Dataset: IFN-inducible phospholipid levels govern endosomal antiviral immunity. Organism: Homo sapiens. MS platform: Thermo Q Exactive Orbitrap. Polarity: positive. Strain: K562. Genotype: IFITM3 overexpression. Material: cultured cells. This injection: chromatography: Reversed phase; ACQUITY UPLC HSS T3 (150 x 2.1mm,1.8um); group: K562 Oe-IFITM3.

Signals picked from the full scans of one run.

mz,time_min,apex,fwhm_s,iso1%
260.0567,0.18,6.0e3,17,-
257.2670,0.23,6.5e3,43,-
319.8985,0.29,5.9e3,29,-
332.8946,0.43,6.2e3,17,-
496.9007,0.51,7.7e3,26,-
155.1475,0.51,7.0e3,13,-
141.0913,0.51,5.7e3,9,-
155.1609,0.58,7.5e3,19,-
142.1228,0.62,8.4e4,19,-
259.0363,0.71,7.3e3,26,-
165.1025,0.71,5.7e3,5,-
279.1481,0.71,5.7e3,11,-
132.1344,0.73,7.6e3,9,-
141.1342,0.73,6.3e3,11,-
177.9810,0.76,7.1e3,46,-
140.9914,0.77,9.7e3,50,-
327.0800,0.79,8.5e3,5,-
598.0685,0.80,8.9e3,4,-
155.1481,0.80,7.6e3,13,-
669.0786,0.82,7.1e4,9,32
630.0713,0.82,5.8e4,4,21
584.0891,0.82,5.3e4,5,19
338.0652,0.82,4.1e4,5,-
652.0530,0.82,2.9e4,4,-
674.0731,0.82,2.7e4,4,19
589.0449,0.82,2.6e4,4,-
422.0364,0.82,2.2e4,7,-
611.0265,0.82,1.3e4,4,-
625.1155,0.82,1.3e4,4,-
646.0364,0.82,1.0e4,4,-
340.0815,0.83,3.7e4,7,-
164.9207,0.83,2.1e4,4,-
142.9386,0.83,1.3e4,4,-
344.0597,0.83,1.1e4,8,-
356.0751,0.83,1.1e4,5,-
691.0613,0.83,1.1e4,4,-
560.0798,0.83,8.5e3,4,-
567.0626,0.83,8.5e3,4,-
635.1409,0.88,6.1e4,7,-
355.0678,0.88,4.3e4,5,-
354.8658,0.88,2.6e4,4,-
294.9047,0.89,8.5e4,5,-
354.0958,0.89,8.4e4,5,-
336.8937,0.89,8.4e4,4,-
322.0774,0.89,7.5e4,5,-
414.8838,0.89,7.5e4,5,-
211.1934,0.89,7.4e4,5,-
460.8241,0.89,7.2e4,4,-
402.2125,0.89,6.7e4,5,-
238.9521,0.89,4.4e4,5,-
452.8440,0.89,4.2e4,5,-
218.9428,0.89,4.1e4,5,-
484.1166,0.89,3.8e4,7,-
414.8965,0.89,3.3e4,4,-
484.9757,0.89,3.2e4,3,-
236.9945,0.89,2.7e4,4,-
283.0186,0.89,2.7e4,3,-
177.9575,0.89,2.6e4,5,-
322.0699,0.89,2.6e4,4,-
335.0731,0.89,2.3e4,4,-
366.1332,0.89,2.0e4,4,-
308.0914,0.89,1.9e4,7,-
243.0264,0.89,1.8e4,3,-
206.1023,0.91,9.3e4,4,-
236.9568,0.91,9.0e4,5,-
293.9068,0.91,8.3e4,5,-
204.0865,0.91,8.0e4,9,-
334.9333,0.91,7.9e4,5,-
378.9402,0.91,7.8e4,4,-
275.9345,0.91,7.1e4,5,-
508.0026,0.91,6.9e4,5,-
136.0617,0.91,6.4e4,5,-
256.0923,0.91,5.5e4,5,-
449.8325,0.91,5.4e4,5,-
427.0949,0.91,5.2e4,5,-
528.8384,0.91,4.9e4,4,-
316.9615,0.91,4.9e4,5,-
357.9342,0.91,4.3e4,4,-
307.1499,0.91,4.2e4,4,-
376.9655,0.91,3.9e4,3,-
290.0977,0.91,3.6e4,4,-
273.9309,0.91,3.4e4,4,-
393.8784,0.91,3.3e4,4,-
310.1128,0.91,3.2e4,4,-
138.0549,0.91,3.1e4,5,-
279.0412,0.91,3.0e4,5,-
314.1811,0.91,2.9e4,4,-
156.9839,0.91,2.9e4,4,-
294.9655,0.91,2.8e4,4,-
351.8544,0.91,2.8e4,4,-
298.0730,0.91,2.4e4,5,-
353.9652,0.91,2.4e4,3,-
243.1828,0.91,2.3e4,4,-
210.1339,0.91,2.2e4,5,-
274.0919,0.91,2.2e4,4,-
320.0139,0.91,2.2e4,4,-
222.0377,0.91,1.9e4,4,-
411.9123,0.91,1.9e4,3,-
387.9563,0.91,1.8e4,3,-
143.0814,0.91,1.7e4,3,-
238.0150,0.92,9.6e4,5,-
294.9375,0.92,8.9e4,4,-
209.1017,0.92,7.5e4,4,-
392.9423,0.92,7.3e4,5,-
332.8839,0.92,6.9e4,5,-
311.9643,0.92,6.4e4,4,-
335.9919,0.92,6.2e4,5,-
448.8337,0.92,5.8e4,4,-
507.9179,0.92,5.6e4,4,-
414.8633,0.92,5.5e4,5,-
409.9410,0.92,5.4e4,4,-
364.1162,0.92,4.9e4,5,-
241.2217,0.92,4.5e4,4,-
605.8940,0.92,3.9e4,4,-
172.0603,0.92,3.7e4,3,-
242.1748,0.92,3.7e4,4,-
358.2058,0.92,3.6e4,4,-
353.1160,0.92,3.5e4,4,-
266.9668,0.92,3.4e4,3,-
253.1279,0.92,3.3e4,4,-
322.9931,0.92,3.2e4,4,-
176.0552,0.92,3.1e4,4,-
588.8677,0.92,3.1e4,4,-
213.1904,0.92,3.0e4,4,-
226.1801,0.92,3.0e4,4,-
151.0964,0.92,2.9e4,5,-
225.9409,0.92,2.6e4,4,-
289.9369,0.92,2.5e4,4,-
166.0862,0.92,2.3e4,5,-
154.1226,0.92,2.1e4,5,-
198.0105,0.92,2.1e4,3,-
413.8660,0.92,2.0e4,4,-
150.1124,0.92,1.9e4,5,-
270.1546,0.92,1.9e4,3,-
228.1956,0.94,7.4e4,5,-
284.2219,0.94,7.2e4,4,-
490.8915,0.94,4.6e4,4,-
213.9873,0.94,4.6e4,3,-
217.0412,0.94,3.5e4,4,-
336.9286,0.94,2.6e4,4,-
429.0397,0.94,2.4e4,5,-
146.9802,0.94,2.2e4,4,-
270.2062,0.94,2.2e4,4,-
450.8299,0.94,2.0e4,4,-
278.9440,1.12,8.5e4,4,-
164.9355,1.12,6.6e4,2,-
308.9073,1.14,8.9e4,6,-
250.9491,1.14,8.9e4,4,-
300.8628,1.14,8.6e4,5,-
404.8480,1.14,8.4e4,26,-
280.9540,1.14,8.1e4,7,-
366.9955,1.14,7.7e4,4,-
176.0658,1.14,7.3e4,4,-
410.8557,1.14,5.6e4,5,-
288.8601,1.14,5.0e4,3,-
212.9722,1.14,8.0e4,5,-
222.0051,1.14,6.8e4,14,-
426.8302,1.14,5.0e4,19,-
195.1230,1.14,3.8e4,13,-
132.1021,1.14,3.4e4,4,-
241.0362,1.14,3.3e4,13,-
156.0787,1.17,8.0e4,5,-
153.0636,1.17,7.6e4,8,-
239.1490,1.17,6.2e4,4,-
126.0892,1.17,6.0e4,8,-
275.1098,1.17,3.5e4,4,-
225.1098,1.17,4.8e4,4,-
319.1368,1.17,3.7e4,4,-
150.1279,1.17,3.1e4,4,-
287.1465,1.17,2.1e4,4,-
613.1595,1.17,1.7e4,26,-
324.8817,1.17,1.2e4,11,-
168.1358,1.20,2.0e4,7,-
151.0967,1.20,1.2e4,350,-
245.1862,1.20,8.4e4,5,-
195.1467,1.20,1.4e4,9,-
230.1753,1.20,1.1e4,5,-
175.1192,1.20,8.5e3,11,-
272.1858,1.23,3.3e4,5,-
425.1362,1.23,1.8e4,5,-
212.1646,1.23,1.5e4,4,-
266.1518,1.23,1.4e4,6,-
239.9779,1.23,1.4e4,13,-
302.8290,1.23,9.2e3,13,-
135.1018,1.23,1.8e4,5,-
366.8267,1.23,1.0e4,14,-
374.8795,1.23,1.0e4,14,-
130.0865,1.23,9.4e3,90,-
185.0769,1.23,8.8e3,17,-
245.1362,1.26,6.0e4,7,-
223.1542,1.26,1.5e4,4,-
344.8996,1.26,1.1e4,46,-
240.1807,1.26,5.1e4,4,-
532.7944,1.26,7.9e3,10,-
215.1255,1.29,4.1e4,5,-
139.0731,1.29,4.0e4,4,-
169.0861,1.29,1.6e4,9,-
259.1517,1.29,1.6e4,7,-
484.7891,1.29,1.4e4,18,-
568.7713,1.29,1.0e4,15,-
198.9893,1.29,9.3e3,24,-
368.8456,1.29,8.5e3,9,-
590.7524,1.29,6.2e3,11,-
350.8348,1.29,1.7e4,13,-
386.8115,1.29,1.5e4,18,-
470.7942,1.29,1.4e4,13,-
506.7709,1.29,1.1e4,13,-
256.0858,1.29,7.6e3,5,-
295.2271,1.29,7.2e3,8,-
200.2011,1.29,6.2e3,15,-
284.8633,1.32,1.8e4,19,-
462.8072,1.32,1.5e4,18,-
464.7858,1.32,8.6e3,16,-
266.8972,1.32,2.3e4,16,-
420.8229,1.32,1.9e4,21,-
242.8786,1.32,1.8e4,18,-
358.8216,1.32,1.3e4,23,-
442.8052,1.32,1.3e4,15,-
380.8037,1.32,1.1e4,20,-
292.8762,1.32,1.1e4,16,-
332.8689,1.32,9.5e3,14,-
412.8354,1.32,9.3e3,14,-
344.8273,1.32,9.3e3,20,-
390.8533,1.32,8.5e3,15,-
566.3090,1.32,8.5e3,7,-
510.8129,1.32,8.2e3,10,-
488.8300,1.32,6.6e3,7,-
400.8063,1.32,6.4e3,7,-
496.8177,1.32,5.9e3,11,-
384.3345,1.32,5.9e3,44,-
524.8081,1.35,2.4e4,19,-
546.7897,1.35,1.6e4,16,-
171.1017,1.35,8.3e3,144,-
585.3749,1.35,5.8e4,4,-
198.1854,1.35,5.5e4,5,-
180.1748,1.35,4.5e4,4,-
138.0915,1.35,4.1e4,10,-
282.1468,1.35,2.5e4,4,-
183.1018,1.35,1.6e4,7,-
286.2378,1.35,1.6e4,9,-
211.0968,1.35,1.5e4,4,-
165.0912,1.35,1.4e4,7,-
163.1482,1.35,1.3e4,4,-
540.7806,1.35,9.2e3,18,-
282.8715,1.35,9.1e3,11,-
227.1643,1.35,7.8e3,150,-
153.0912,1.35,7.8e3,260,-
666.7480,1.35,7.4e3,11,-
188.1283,1.35,6.9e3,15,-
141.1438,1.35,6.7e3,27,-
302.2440,1.38,3.9e4,4,-
234.9178,1.38,1.4e4,22,-
209.1274,1.39,2.1e4,4,-
622.7841,1.39,1.9e4,20,-
211.1328,1.39,1.6e4,7,-
229.1437,1.39,7.1e3,11,-
402.7857,1.39,5.9e3,5,-
660.7373,1.39,5.7e3,9,-
244.0962,1.41,1.4e4,4,-
518.7997,1.41,1.3e4,21,-
164.0933,1.41,1.3e4,4,-
644.7660,1.41,1.0e4,18,-
274.9104,1.41,8.7e3,15,-
155.1605,1.41,7.8e3,15,-
201.1388,1.41,7.2e3,7,-
758.7145,1.41,6.2e3,13,-
165.1388,1.41,6.0e3,13,-
214.1803,1.41,5.7e3,15,-
369.8667,1.42,9.3e3,28,-
185.1176,1.42,9.1e3,25,-
616.7723,1.42,8.1e3,29,-
133.1357,1.42,6.9e3,4,-
241.1796,1.42,6.6e3,9,-
163.0755,1.42,5.8e3,22,-
273.1673,1.44,5.4e4,5,-
398.8410,1.44,3.4e4,29,-
251.1856,1.44,1.4e4,6,-
379.8457,1.44,8.7e3,74,-
142.0864,1.44,7.1e3,18,-
401.8274,1.44,7.0e3,22,-
168.9462,1.44,6.8e3,13,-
562.7623,1.44,6.7e3,15,-
742.7422,1.44,6.2e3,17,-
255.1592,1.45,5.0e4,4,-
502.8255,1.45,4.0e4,25,-
272.1858,1.45,2.4e4,5,-
195.1382,1.45,1.4e4,11,-
600.8025,1.45,1.2e4,24,-
360.8844,1.45,1.2e4,31,-
163.1231,1.45,1.1e4,6,-
638.7581,1.45,1.0e4,23,-
280.9089,1.45,7.2e3,40,-
378.8478,1.45,6.5e3,29,-
183.1494,1.45,6.3e3,27,-
480.8441,1.47,1.1e4,29,-
439.7835,1.48,7.1e3,34,-
152.0708,1.48,6.7e3,11,-
382.8554,1.50,8.2e3,48,-
181.1225,1.50,7.5e3,247,-
213.1467,1.51,1.7e4,4,-
230.1401,1.51,1.3e4,238,-
141.0912,1.51,1.0e4,22,-
150.0915,1.51,7.9e3,5,-
260.8705,1.51,6.9e3,26,-
360.8746,1.54,1.0e4,66,-
155.1606,1.54,8.6e3,20,-
347.8846,1.54,6.5e3,35,-
299.8795,1.54,6.0e3,18,-
282.1701,1.57,1.4e4,4,-
400.3506,1.57,7.9e3,13,-
143.0816,1.57,5.7e3,11,-
309.2271,1.59,1.4e4,7,-
127.0869,1.59,9.1e3,404,-
151.1118,1.59,8.6e3,9,-
331.2093,1.60,1.9e4,5,-
233.0786,1.60,1.9e4,4,-
398.8294,1.60,1.3e4,55,-
149.0599,1.60,1.1e4,9,-
155.1487,1.60,8.2e3,11,-
372.3192,1.62,5.6e3,14,-
394.8217,1.63,8.2e3,57,-
132.1343,1.63,7.8e3,7,-
241.1796,1.63,7.6e3,106,-
794.5238,1.63,6.8e3,5,-
141.1341,1.63,6.4e3,7,-
306.9418,1.63,6.1e3,25,-
420.8112,1.63,5.8e3,8,-
127.0157,1.66,2.6e4,4,-
140.0108,1.66,1.9e4,4,-
132.1436,1.66,1.1e4,33,-
300.9740,1.66,8.9e3,146,-
207.1381,1.66,7.5e3,31,-
169.1224,1.66,7.5e3,22,-
197.1174,1.66,6.6e3,9,-
425.2871,1.66,6.6e3,4,-
338.8929,1.66,6.6e3,44,-
222.1491,1.66,6.2e3,4,-
241.0495,1.68,1.3e4,161,-
515.7792,1.68,9.1e3,51,-
156.1021,1.68,7.8e3,232,-
163.1331,1.71,2.0e4,11,-
706.4719,1.72,1.0e4,7,-
155.1604,1.72,9.2e3,26,-
337.8713,1.72,8.5e3,91,-
374.8459,1.72,7.4e3,20,-
493.7965,1.72,6.3e3,6,-
209.1174,1.74,1.9e4,4,-
230.1753,1.74,8.5e3,90,-
256.8900,1.74,6.2e3,59,-
125.0712,1.75,1.1e4,266,-
238.9526,1.75,1.0e4,109,-
338.9035,1.75,7.1e3,64,-
395.8937,1.75,6.8e3,46,-
438.7852,1.75,5.9e3,6,-
132.1332,1.77,1.1e4,57,-
662.4451,1.77,9.8e3,9,-
176.0232,1.77,8.8e3,187,-
136.0758,1.77,6.6e3,49,-
684.4595,1.77,6.4e3,4,-
222.0378,1.77,6.3e3,25,-
299.2582,1.77,5.9e3,22,-
691.7949,1.77,5.7e3,4,-
217.0499,1.78,8.6e3,185,-
171.1129,1.78,8.5e3,309,-
770.1784,1.78,7.2e3,5,-
314.2692,1.78,6.7e3,36,-
244.0962,1.81,1.1e4,4,-
474.8256,1.81,9.5e3,36,-
228.1596,1.81,9.2e3,236,-
395.8196,1.81,8.8e3,68,-
151.1232,1.81,7.0e3,231,-
416.8033,1.81,6.2e3,33,-
297.9168,1.81,1.7e4,71,-
376.8490,1.81,1.6e4,51,-
319.8986,1.81,1.2e4,71,-
166.0516,1.81,1.1e4,132,-
384.2958,1.81,1.1e4,7,-
367.2694,1.81,7.3e3,4,-
241.2038,1.81,6.6e3,7,-
184.1334,1.81,5.8e3,18,-
175.9854,1.84,1.9e4,187,-
214.1803,1.84,1.1e4,26,-
164.9209,1.84,5.7e3,7,-
194.1178,1.84,3.6e4,346,-
338.8693,1.84,1.1e4,85,-
618.4183,1.84,9.0e3,9,-
755.1675,1.84,7.1e3,4,125
222.1491,1.84,6.9e3,17,-
243.1831,1.87,7.3e4,5,27
740.8274,1.87,7.6e3,4,-
255.9649,1.87,6.6e3,88,-
158.0127,1.87,4.5e4,207,-
521.3359,1.87,4.2e4,5,28
496.8070,1.87,1.4e4,40,-
833.5521,1.87,9.0e3,4,-
279.0419,1.87,8.3e3,112,-
126.0915,1.87,7.8e3,60,-
253.1802,1.87,6.9e3,174,-
139.0503,1.87,6.7e3,69,-
351.0017,1.87,6.3e3,10,-
